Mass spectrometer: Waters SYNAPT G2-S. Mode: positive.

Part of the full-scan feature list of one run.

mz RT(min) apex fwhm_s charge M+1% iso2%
427.002 10.06 2.2e3 10 - - -
445.979 10.06 1.3e3 6 - - -
540.988 10.06 9.6e2 5 2 61 -
330.989 10.06 7.2e2 6 - - -
835.232 10.06 6.5e2 21 - - -
426.975 10.06 6.0e2 15 - - -
719.001 10.08 2.7e3 13 1 41 36
525.011 10.08 2.4e3 4 2 98 -
505.006 10.08 2.1e3 17 1 27 24
533.000 10.08 2.1e3 5 2 76 -
418.014 10.08 2.0e3 5 2 62 -
109.013 10.08 1.9e3 14 - - -
322.001 10.08 1.9e3 3 2 66 -
534.001 10.08 1.7e3 5 2 54 -
283.029 10.08 1.7e3 14 1 20 -
640.000 10.08 1.4e3 4 - - -
419.013 10.08 1.4e3 5 2 55 -
437.986 10.08 1.4e3 8 2 30 -
436.987 10.08 1.4e3 5 - - -
633.010 10.08 1.4e3 4 - - -
437.488 10.08 1.3e3 5 1 32 -
599.055 10.08 1.3e3 13 1 34 -
681.998 10.08 1.3e3 8 2 43 -
640.999 10.08 1.3e3 5 2 43 -
536.499 10.08 1.2e3 5 - - -
240.042 10.08 1.2e3 7 - - -
329.989 10.08 1.1e3 6 2 33 -
195.027 10.08 1.1e3 10 - - -
303.019 10.08 1.1e3 13 - - -
323.002 10.08 1.1e3 6 - - -
167.035 10.08 1.0e3 4 - - -
632.006 10.08 8.9e2 4 - - -
728.522 10.08 8.2e2 8 2 125 -
450.979 10.08 7.1e2 3 - - -
756.952 10.08 6.7e2 15 - - -
211.045 10.08 6.5e2 14 - - -
688.986 10.08 6.4e2 5 - - -
544.485 10.08 6.3e2 6 - - -
339.000 10.08 6.1e2 4 - - -
111.009 10.08 5.8e2 15 - - -
